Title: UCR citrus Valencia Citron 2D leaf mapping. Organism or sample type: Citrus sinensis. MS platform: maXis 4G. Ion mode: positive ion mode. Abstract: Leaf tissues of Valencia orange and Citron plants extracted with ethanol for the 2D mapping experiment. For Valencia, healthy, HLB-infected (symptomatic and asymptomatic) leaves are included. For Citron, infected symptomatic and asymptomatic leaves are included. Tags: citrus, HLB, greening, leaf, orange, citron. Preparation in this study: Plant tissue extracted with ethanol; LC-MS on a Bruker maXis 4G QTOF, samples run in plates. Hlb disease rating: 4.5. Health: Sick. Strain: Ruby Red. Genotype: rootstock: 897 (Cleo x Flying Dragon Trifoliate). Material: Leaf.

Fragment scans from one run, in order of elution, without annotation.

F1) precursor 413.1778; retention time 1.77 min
strong (>30%): 413.1776
medium (5-30%): 127.0444 177.0542 400.0997 411.0984
weak (<5%): 81.0696 85.0278 103.0361 147.0422 153.0222 173.1317 175.1890 180.0431 215.1395 217.1145 248.0668 291.3652 318.0704 325.0449 329.0944 411.1542 411.1905

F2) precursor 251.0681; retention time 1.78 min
strong (>30%): 251.0703
medium (5-30%): 124.9908 130.9788 132.9774 134.0156 135.1249 148.0516 149.0560 149.0732 162.0578 164.0311 175.0281 177.0034 177.0648 192.0732 195.0182 222.0673 223.0404 228.0787 229.2212 234.9502 239.0685

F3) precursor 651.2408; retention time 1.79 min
strong (>30%): 152.0690 169.0975 651.2371
medium (5-30%): 121.0265 170.0955 177.0532 221.0784 273.1153 337.1010 362.1194 424.1892 441.2042 459.2158 502.1575 649.2785
weak (<5%): 229.0898 235.0422 264.0817 265.0870 325.1017 385.1314 400.1380

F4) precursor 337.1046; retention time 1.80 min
strong (>30%): 337.1038
medium (5-30%): 120.0823 122.0277 127.0389 163.0395 176.0731 177.0539 178.0336 206.0646 230.2043 262.1102 290.9401 313.9249 326.0561 335.1334
weak (<5%): 145.0243 170.0668 171.0222 175.0403 213.0453 237.0318 275.0641

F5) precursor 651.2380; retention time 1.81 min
strong (>30%): 337.1030 648.2334 651.2343
medium (5-30%): 169.0954 177.0554 207.0558 229.0881 247.0950 321.0800 381.1366 394.0876 394.1444 395.1331 423.0873 438.1027 439.2192 457.1725 502.1737 605.1226 605.2609 630.2291 649.2764

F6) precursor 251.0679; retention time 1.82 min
strong (>30%): 234.9490 251.0693
medium (5-30%): 98.9756 104.0327 107.0266 107.0499 161.0251 164.0494 172.0870 177.0514 184.9732 190.0517 197.0737 201.0766 207.0245 212.0419 219.0614 222.0898 226.0606 232.0484 239.0690 240.0930

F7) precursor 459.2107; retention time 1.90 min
strong (>30%): 459.2115
medium (5-30%): 110.0234 152.0699 169.0979 170.0787 229.0828 289.0584 457.1666
weak (<5%): 137.0592 170.1014 175.1449 177.0409 185.0443 258.0830 272.1051 325.1103 353.1002 413.1799 415.1943 424.1729 441.1961 457.2487

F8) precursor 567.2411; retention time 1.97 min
strong (>30%): 481.2045 567.2405
medium (5-30%): 259.1179 284.1142 302.1234 337.1069 439.1890 463.1939 482.2042
weak (<5%): 145.0515 177.0570 207.1350 230.0943 260.1241 277.1378 292.0485 319.1358 337.0714 338.1168 421.1805 483.2070 564.2126

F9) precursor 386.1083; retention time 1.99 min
strong (>30%): 120.0452 138.0540 207.0668 225.1458
medium (5-30%): 129.0190 143.0827 175.1156 193.1641 223.1306 226.0847 226.1556 229.0866 246.1193 252.0849 259.0979 282.1028 302.1206 356.2228 362.0693 368.9954 369.0944 370.1187

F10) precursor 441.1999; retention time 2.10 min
strong (>30%): 441.1943
medium (5-30%): 110.0248 137.0641 152.0676 153.0690 155.1093 155.1438 164.1118 169.0988 171.1519 173.1550 177.0533 197.1196 224.0964 229.0816 255.0576 271.0521 305.1050 377.7602 383.0528 403.1083 439.1686

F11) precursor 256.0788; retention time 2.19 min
strong (>30%): 156.0944 176.9993 189.1223 190.1353 207.0663 207.1384 208.1482 219.0678 227.0732 229.0507 231.9199 236.0978 256.0780
medium (5-30%): 81.0334 131.0066 133.1128 161.0531 173.0245 208.9887 237.0306 238.1029 245.0026

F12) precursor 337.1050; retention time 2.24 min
strong (>30%): 337.1038
medium (5-30%): 88.0087 91.0143 126.0135 127.0362 177.0513 225.9163 234.0638 243.1188 272.1121 281.0743 294.9117 296.0732 312.9327 316.0992 326.0582 328.0992 331.0735
weak (<5%): 197.0158 238.0257 283.9256 328.8620

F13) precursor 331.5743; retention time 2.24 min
strong (>30%): 149.0577 319.0464
medium (5-30%): 98.9739 124.0749 134.9969 144.0681 161.9940 167.0693 170.1302 179.0447 207.0591 220.0084 227.1708 244.0379 254.0397 287.0534 289.0630 302.0637 305.0916 309.0590 309.0994 315.0704

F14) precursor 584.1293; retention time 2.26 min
strong (>30%): 455.0912 584.1302
medium (5-30%): 207.0621 208.0680 229.0498 273.0734 313.0717 337.0744 369.0298 387.0373 397.0975 399.0366 405.0497 417.0467 433.1168 437.0794 456.1004 489.0690 518.1046 565.1581 566.1658 581.1687

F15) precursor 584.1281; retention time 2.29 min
strong (>30%): 127.0391 207.0639 273.0371 314.0735 327.1516 329.0672 387.0407 406.0498 415.0954 419.0792 449.1076 581.1165 584.1300
medium (5-30%): 177.0509 207.0432 209.0593 237.9916 311.0498 313.0963 335.0231 429.0718 565.1492

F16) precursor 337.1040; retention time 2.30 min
strong (>30%): 337.1039
medium (5-30%): 148.0014 157.0302 202.0323 207.0675 230.0448 237.8481 292.0898 294.9169 305.0544 311.0185 327.0725
weak (<5%): 85.0261 87.0059 112.9879 130.0506 176.0079 177.0488 243.0997 251.0027 285.1088 315.0655

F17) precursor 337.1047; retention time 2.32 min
strong (>30%): 337.1028
medium (5-30%): 123.1140 147.0476 154.9908 166.0822 175.0367 177.0031 177.0547 203.0557 207.0647 214.0604 254.0771 285.1643 290.0620 290.2018 294.9161 303.0723 306.1224 311.0403 312.0415 312.1077 333.1252

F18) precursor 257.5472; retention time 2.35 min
strong (>30%): 85.0258 189.1285 201.0534 213.0556 215.0313 217.0491 227.0684 229.0502 235.1013
medium (5-30%): 133.0636 158.9999 159.9749 171.0258 174.0240 185.0027 199.0744 202.0225 207.1330 209.0265 235.2301 244.0721 252.9545

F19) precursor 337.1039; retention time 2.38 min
strong (>30%): 335.0728 337.1033
medium (5-30%): 103.0401 147.0426 158.9848 189.0887 190.1103 191.0630 201.0634 219.0174 225.0777 234.0451 257.1245 274.0749 286.0562 287.0501 301.0706 307.1425 312.9428 326.0689 327.0491 329.1081

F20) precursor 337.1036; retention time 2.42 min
strong (>30%): 337.1063
medium (5-30%): 87.0095 143.1237 159.0647 177.0515 207.0688 213.9853 220.1414 231.0564 231.1874 261.0592 328.8626 335.0817
weak (<5%): 198.0418 246.0746 268.8688 286.1052 297.0070 303.1120 315.0900 319.0614 320.0958

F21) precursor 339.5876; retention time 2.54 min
strong (>30%): 273.0749 328.0826
medium (5-30%): 85.0263 146.0762 153.0149 172.9826 185.0157 202.8007 216.1321 219.0150 226.0307 228.9822 236.0687 237.0306 245.0868 268.0655 274.0775 291.0699 303.0392 319.0746 329.0881 335.0922

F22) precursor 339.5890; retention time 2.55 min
strong (>30%): 147.0431 153.0187 273.0756 328.0805
medium (5-30%): 75.0409 135.0010 161.0067 167.9753 177.0178 177.0530 203.0220 219.0223 253.0346 254.9997 281.0217 291.0126 291.0419 310.0685 311.0901 319.0722 321.1068 329.0819

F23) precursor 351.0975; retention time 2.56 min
strong (>30%): 273.0756 319.0769 328.0800
medium (5-30%): 147.0429 153.0170 203.0217 219.0220 237.0285 274.0813 310.0694 329.0822 347.0457
weak (<5%): 112.9897 161.0123 185.0087 201.0082 273.0250 349.1397

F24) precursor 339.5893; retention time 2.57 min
strong (>30%): 137.0533 153.0124 171.0284 177.0537 197.8579 273.0766 319.0766 319.2644 328.0803
medium (5-30%): 127.0399 147.0413 154.0210 154.0431 183.0347 202.0880 202.9609 258.9639 273.0225 297.0974 305.0973 319.0147 337.1167

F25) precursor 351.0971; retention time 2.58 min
strong (>30%): 273.0746 319.0788 328.0816
medium (5-30%): 99.0452 124.9897 147.0455 153.0174 158.9976 161.0141 203.0230 219.0192 231.0479 237.0314 274.0785 310.0750 326.0751 329.0787 347.0439 349.1405
weak (<5%): 124.0453 127.0395 293.0162

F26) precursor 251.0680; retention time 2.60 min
strong (>30%): 79.0521 93.0686 107.0883 120.0822 129.0212 135.0765 136.1106 145.0143 149.1363 159.1105 166.0516 166.0854 169.0547 181.1109 182.1149 183.1136 219.0098 220.0674 229.0715 238.0794 238.9524 239.0833

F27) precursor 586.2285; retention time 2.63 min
strong (>30%): 207.0651 380.1711 586.2284
medium (5-30%): 175.0387 200.1063 218.1165 381.1744
weak (<5%): 119.0482 147.0418 174.0927 176.0415 219.1210 336.1441 382.1797

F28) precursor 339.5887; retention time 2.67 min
strong (>30%): 85.0299 153.0182 201.0064 206.9952 273.0750 310.0687
medium (5-30%): 91.0535 124.9951 151.0426 192.0699 219.0178 237.0292 243.0165 250.0376 271.0539 282.2774 293.0631 312.0268 319.0778 328.0641 328.0872 337.1011

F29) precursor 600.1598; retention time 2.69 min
strong (>30%): 273.0751
medium (5-30%): 85.0281 129.0518 147.0649 153.0175 271.0599 274.0781 345.0275 347.0449 365.0536 464.1295 600.1590
weak (<5%): 147.0444 272.0638 310.0681 329.0359 331.0985 363.0334 433.1030 435.1295 446.1115

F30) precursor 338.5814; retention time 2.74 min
strong (>30%): 116.9870 213.0091 245.0412 271.0620 327.0764
medium (5-30%): 85.0266 110.9756 151.0380 154.1154 162.0552 165.0858 174.9675 177.0517 202.1177 226.0156 235.0296 271.0979 294.9258 299.0419 318.0732 327.0165 337.0504

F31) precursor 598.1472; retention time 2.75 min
strong (>30%): 271.0594 363.0377
medium (5-30%): 129.0534 272.0636 327.0206 345.0271 364.0426 579.1693 580.1730
weak (<5%): 147.0656 309.0117 346.0286 471.0609

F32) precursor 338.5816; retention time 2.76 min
strong (>30%): 126.9727 129.0508 145.0291 170.9948 177.0549 234.0744 271.0612 327.0776
medium (5-30%): 85.0251 99.0462 147.0418 149.0457 187.0261 219.0236 235.0430 271.1056 276.1095 309.0600 310.0530 327.0451 329.0534 329.1262

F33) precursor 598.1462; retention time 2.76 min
strong (>30%): 271.0597 363.0395
medium (5-30%): 129.0534 147.0667 272.0642 327.0165 345.0296 579.1691
weak (<5%): 85.0273 273.0737 346.0356 471.0631 489.0715 580.1698

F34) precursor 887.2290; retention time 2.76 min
strong (>30%): 271.0588 579.1674
medium (5-30%): 272.0612 345.0265 363.0387 580.1685 635.1312 653.1285
weak (<5%): 177.0542 271.0159 273.0689 364.0459 489.0665 581.1779 635.0864 636.1276 654.1411

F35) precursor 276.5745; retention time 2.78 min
strong (>30%): 143.0010 161.0121 175.0385 203.0218 207.0650 256.0585
medium (5-30%): 91.0548 98.9769 119.0491 124.9925 147.0421 177.0022 185.0126 204.0273 208.0724 221.0312 222.0391 231.0571 234.9416 252.9681 263.0437 265.0625

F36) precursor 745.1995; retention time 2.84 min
strong (>30%): 151.0374 207.0711 325.0678 458.1183 745.1944
medium (5-30%): 177.0521 301.0474 301.0723 337.0675 339.1086 351.1115 355.0930 358.0962 403.0830 409.0808 421.0878 422.0919 439.1114 602.6646 696.1915 727.1985 728.1956

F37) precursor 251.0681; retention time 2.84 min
strong (>30%): 136.1114 166.0574 166.0832 181.1093 241.0707 251.0674
medium (5-30%): 98.9724 120.0799 129.0466 132.9959 143.0839 151.0618 167.0847 167.1074 171.0021 173.0975 192.0000 193.0537 212.9571 229.0998 238.0699 243.0919

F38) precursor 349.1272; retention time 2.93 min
strong (>30%): 245.1155 349.1267
medium (5-30%): 263.1267
weak (<5%): 98.9725 126.9932 129.0423 131.0820 135.1224 147.0409 153.0224 153.0484 163.0782 177.0600 186.9731 193.0490 217.0317 295.1154 301.0470 309.0492 311.9563 315.0538 320.8974

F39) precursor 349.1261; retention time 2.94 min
strong (>30%): 349.1262
medium (5-30%): 245.1149
weak (<5%): 125.0571 126.9978 143.0038 149.0251 182.0759 195.0232 205.1349 211.1462 226.1046 248.1228 251.0801 261.0950 265.0756 284.0988 287.0593 297.0870 298.1040 303.0202 325.0697 347.0822

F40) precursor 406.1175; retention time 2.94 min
strong (>30%): 297.1008 383.0997
medium (5-30%): 261.0774 269.1072 279.0906 298.1033 315.1137
weak (<5%): 235.0973 253.1083 259.0551 280.0919 401.1117

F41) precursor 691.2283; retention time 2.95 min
strong (>30%): 689.1707
medium (5-30%): 207.0639 297.1008 315.1169 483.2059 501.2195 543.1028 691.2273
weak (<5%): 273.0694 279.0859 295.0594 298.1038 383.1056 544.1194 587.2198 645.1725 689.0723

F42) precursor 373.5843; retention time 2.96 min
strong (>30%): 153.0177 273.0739
medium (5-30%): 147.0416 158.9961 171.0297 201.0014 203.0221 237.0291 264.0544 271.0562 274.0794 276.0625 301.0663 310.0754 319.0793 327.1548 331.0722 347.0514 354.8791 362.0801 366.0758 371.0846

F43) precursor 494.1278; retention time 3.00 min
strong (>30%): 177.0543 207.0645
medium (5-30%): 124.9941 137.0758 147.0449 149.1348 163.0593 166.0482 175.0319 225.0049 225.1089 245.1602 267.1000 271.0243 299.1398 315.2573 331.0858 347.0320 351.1135 365.0548 411.2095 453.1980

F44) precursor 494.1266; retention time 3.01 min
strong (>30%): 177.0558 207.0618 289.0526 339.1054
medium (5-30%): 135.1192 149.0935 175.0353 185.0465 220.9424 231.0491 271.0170 317.1455 328.1219 329.1113 331.0815 335.0416 370.1745 385.0908 392.0471 402.1559 450.4095 492.1424

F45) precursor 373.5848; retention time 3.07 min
strong (>30%): 153.0172 273.0750
medium (5-30%): 147.0386 201.0082 203.0224 274.0818 319.0750 347.0515 365.0778
weak (<5%): 124.9935 154.0195 171.0023 185.0126 219.0160 225.0081 243.0162 245.0361 275.0833 279.0443 281.0260

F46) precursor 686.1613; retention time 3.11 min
strong (>30%): 85.0281 129.0537 147.0640 273.0775 295.0567 365.0544 417.0982 645.1763
medium (5-30%): 127.0391 153.0193 207.0620 271.0552 274.0787 296.0636 347.0450 373.1118 455.1865 521.1307 525.1221 540.1013 543.1120 667.1895

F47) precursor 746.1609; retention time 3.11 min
strong (>30%): 347.0420 365.0637 723.1413 724.1524
medium (5-30%): 153.0166 167.0688 177.0572 181.0455 191.0677 203.0287 207.0678 209.0784 219.0170 417.1501 475.1416 492.0880 637.1437 638.1251 655.1576 685.2053 705.1270 706.1324

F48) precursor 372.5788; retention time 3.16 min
strong (>30%): 271.0594
medium (5-30%): 203.0220 272.0654 273.0652 365.0741
weak (<5%): 98.9770 185.0117 189.0036 225.0091 261.0252 275.0513 318.0698 345.0348 363.0369 366.0797

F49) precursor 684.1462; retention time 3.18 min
strong (>30%): 271.0599 293.0405
medium (5-30%): 129.0554 147.0658 167.0714 177.0493 272.0640 345.0298 363.0392 601.1578 611.1144 635.1299 665.1694 666.1901
weak (<5%): 127.0417 145.0518 319.1360 327.0172 387.0371 549.1100 636.1234 643.1609

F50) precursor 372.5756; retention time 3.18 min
strong (>30%): 271.0591
medium (5-30%): 272.0618 273.0703 318.0633 327.1630 363.0337 365.0776
weak (<5%): 85.0294 152.9813 153.0185 158.9971 160.9067 219.0216 221.0312 229.0617 236.0378 240.9983 261.0238 275.0798 299.0406 345.0258 347.0765

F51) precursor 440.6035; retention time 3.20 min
strong (>30%): 175.0384 207.0657 420.0905
medium (5-30%): 147.0449 227.0240 251.0347 295.0498 346.1974 360.0651 375.0835 387.0418 393.0273 399.0424 405.0368 411.0371 411.0881 421.0971 424.1164 429.0469 429.0951 438.1551
weak (<5%): 381.0464

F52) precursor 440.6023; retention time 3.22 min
strong (>30%): 147.0433 175.0425 207.0661 420.0926 429.0468
medium (5-30%): 99.0434 119.0476 123.9787 163.1102 207.0359 230.0068 308.1306 320.9873 339.0278 355.0834 369.0697 393.0363 399.0329 407.0952 411.0887 412.0516 431.0637

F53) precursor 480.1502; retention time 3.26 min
strong (>30%): 251.0673 318.0984 480.1549
medium (5-30%): 148.1252 194.1587 245.1098 247.0189 251.0179 252.0666 269.0788 285.0625 289.0510 303.0756 320.1004 323.1845 452.0530 463.1676
weak (<5%): 303.0477 311.0869 353.0883 360.1491 474.7061

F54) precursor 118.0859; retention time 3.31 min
strong (>30%): 118.0867
medium (5-30%): 117.0355 117.9511 118.1245

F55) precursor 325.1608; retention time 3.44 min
strong (>30%): 81.0728 177.0045 191.0216 271.0924 300.1463 301.1443 306.1386 307.1529 315.1469 316.1515
medium (5-30%): 83.0841 85.0265 158.9950 208.0882 236.0879 262.0937 263.0068 283.0710 294.1550 302.1499 309.1525 323.0275

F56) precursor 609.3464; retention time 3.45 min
strong (>30%): 289.2521 307.2608 309.2794 325.2751
medium (5-30%): 123.1179 135.1150 147.1130 153.1261 163.1460 165.1279 177.1616 203.1820 207.0619 271.2459 290.2551 291.2669 305.2463 308.2651 327.2866 343.2760 349.1420 555.3218

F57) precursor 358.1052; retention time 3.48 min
strong (>30%): 153.0166 287.0909 326.0837 335.0880
medium (5-30%): 112.9901 135.1263 137.0582 163.0772 177.0405 201.0042 215.0301 219.0159 237.0370 245.0736 250.0463 283.0078 285.0683 317.0777 325.0725 326.3211 330.1071 353.0287

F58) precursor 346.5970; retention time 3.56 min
strong (>30%): 317.0788
medium (5-30%): 85.0260 98.9749 124.9940 143.0052 147.1107 153.0213 186.0186 222.0510 229.0837 241.0404 242.9931 243.1765 251.0887 269.0850 287.0966 293.0666 301.0401 317.2496 319.0573 326.0785 335.0901

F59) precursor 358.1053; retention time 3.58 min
strong (>30%): 287.0895 317.0796 326.0822 335.0890
medium (5-30%): 85.0266 129.0591 133.0635 153.0180 161.0605 189.0007 206.9938 219.0199 237.0315 243.0170 253.0569 259.0451 288.0936 301.0383 305.0623 308.0745 343.0481 347.1006

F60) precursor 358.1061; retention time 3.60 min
strong (>30%): 287.0946 335.0833
medium (5-30%): 98.9754 127.1143 129.0570 153.0180 161.0598 182.9987 223.0231 237.0320 288.0904 298.0028 317.0895 318.0800 319.8444 321.0865 325.6788 326.0867 328.1324 343.0480 344.0889 356.1827

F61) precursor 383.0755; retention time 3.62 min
strong (>30%): 105.0322
medium (5-30%): 106.0370 118.0400 120.0808 147.0472 149.0667 155.0708 179.0657 184.9806 187.0205 191.0234 229.1127 230.9374 239.2847 276.0754 277.0758 313.1476 335.2201 349.6633 364.1487 378.0995 383.0804

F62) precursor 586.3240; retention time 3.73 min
strong (>30%): 303.1537 561.3342 571.3221 586.3220
medium (5-30%): 224.1071 264.1685 294.1504 304.1570 327.2039 349.1841 355.1964 430.2410 448.2530 475.2626 543.3316 544.3215 559.3275 562.3346 567.3559 568.3497 572.3215 583.2699

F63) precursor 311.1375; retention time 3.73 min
strong (>30%): 311.1403
medium (5-30%): 98.9747 113.0587 118.0548 119.0814 123.0444 150.0747 162.0181 177.0020 187.9757 202.9835 206.0269 232.0873 241.1048 246.0549 247.1103 249.1861 253.0903 260.1140 269.9210 283.0107 309.1354
